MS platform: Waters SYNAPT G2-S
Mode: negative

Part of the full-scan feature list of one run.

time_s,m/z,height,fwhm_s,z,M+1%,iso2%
914,796.413,5.8e2,23,1,59,-
914,732.376,4.6e2,12,-,-,-
917,738.393,2.4e3,29,1,40,-
917,770.406,1.4e3,29,1,66,-
917,708.393,1.0e3,29,1,43,-
917,730.379,7.9e2,32,-,-,-
917,760.380,5.7e2,26,-,-,-
920,793.367,6.9e2,49,-,-,-
926,710.407,1.2e3,26,1,44,-
926,780.423,7.2e2,43,-,-,-
926,810.422,5.6e2,38,-,-,-
931,763.299,1.4e3,134,1,70,40
931,752.404,9.4e2,32,-,-,-
934,837.175,6.2e3,14,1,50,14
934,784.417,2.2e3,26,1,51,-
934,1063.262,2.2e3,14,1,75,-
934,722.404,1.6e3,26,1,46,-
934,791.202,1.0e3,29,-,-,-
934,852.382,9.6e2,17,1,42,-
934,738.427,7.5e2,20,-,-,-
934,774.392,7.4e2,23,1,59,45
934,283.088,6.0e2,226,-,-,-
934,865.275,5.2e2,99,-,-,-
934,341.079,5.2e2,29,-,-,-
934,838.371,5.2e2,23,-,-,-
937,724.418,2.2e3,21,1,45,-
937,807.378,8.2e2,26,-,-,-
937,241.056,6.3e2,367,-,-,-
937,836.429,5.4e2,32,1,62,-
940,768.428,2.9e3,24,1,54,17
940,754.417,1.7e3,29,-,-,-
940,794.434,1.2e3,21,1,73,-
940,701.389,6.2e2,15,-,-,-
943,798.428,1.6e3,18,1,46,-
943,766.415,1.4e3,21,-,-,-
943,736.415,7.4e2,21,-,-,-
943,758.401,7.3e2,24,1,59,56
943,727.394,6.0e2,21,-,-,-
943,737.417,5.8e2,15,-,-,-
943,866.277,4.7e2,73,-,-,-
946,753.403,8.5e2,34,-,-,-
946,821.389,7.1e2,29,1,79,-
946,218.903,4.4e2,244,-,-,-
949,738.430,1.5e3,17,1,43,-
949,1063.266,6.8e2,9,-,-,-
949,808.447,6.7e2,17,1,45,-
949,515.142,5.4e2,261,-,-,-
949,836.401,5.2e2,29,-,-,-
949,728.400,5.0e2,20,-,-,-
952,782.438,1.6e3,17,-,-,-
952,715.401,7.5e2,17,-,-,-
952,835.399,5.5e2,29,-,-,-
952,954.306,5.2e2,131,-,-,-
952,772.411,4.3e2,49,-,-,-
955,812.438,1.6e3,17,1,45,-
955,750.426,1.3e3,14,1,58,-
960,805.331,3.2e3,122,1,67,-
960,822.455,7.6e2,17,-,-,-
960,742.412,5.5e2,14,-,-,-
960,725.231,4.3e2,20,-,-,-
960,230.902,4.3e2,183,-,-,-
963,796.450,2.6e3,12,1,51,-
963,752.440,2.1e3,17,1,49,-
963,703.405,8.0e2,12,-,-,-
963,786.420,6.6e2,46,-,-,-
963,101.896,5.3e2,373,-,-,-
966,729.410,3.0e3,17,1,55,18
966,755.417,1.6e3,17,1,52,-
966,781.424,6.8e2,17,-,-,-
966,226.882,4.9e2,93,-,-,-
966,849.407,4.4e2,26,-,-,-
972,766.450,1.4e3,15,1,37,-
972,242.855,9.9e2,277,-,-,-
972,717.415,7.3e2,12,-,-,-
972,384.052,4.9e2,116,-,-,-
972,194.012,4.7e2,373,-,-,-
975,810.460,1.2e3,12,-,-,-
975,778.446,1.2e3,12,-,-,-
975,743.421,1.1e3,15,-,-,-
975,295.120,6.0e2,254,-,-,-
975,348.826,5.0e2,151,-,-,-
975,267.060,4.2e2,218,-,-,-
978,1031.452,2.3e3,9,-,-,-
978,835.312,5.9e2,107,-,-,-
978,351.091,4.9e2,341,-,-,-
981,757.432,2.3e3,20,1,63,-
981,154.917,1.8e3,229,-,-,-
981,220.066,6.3e2,200,-,-,-
981,269.114,5.5e2,363,-,-,-
981,315.066,5.5e2,366,-,-,-
981,964.502,5.3e2,14,-,-,-
984,294.073,2.3e3,364,-,-,-
984,780.460,1.7e3,14,-,-,-
984,204.896,1.4e3,186,-,-,-
984,783.438,1.2e3,11,-,-,-
984,195.953,1.2e3,261,-,-,-
984,222.947,6.6e2,171,-,-,-
988,200.891,1.4e3,200,-,-,-
988,271.129,1.3e3,229,-,-,-
988,952.507,6.6e2,20,-,-,-
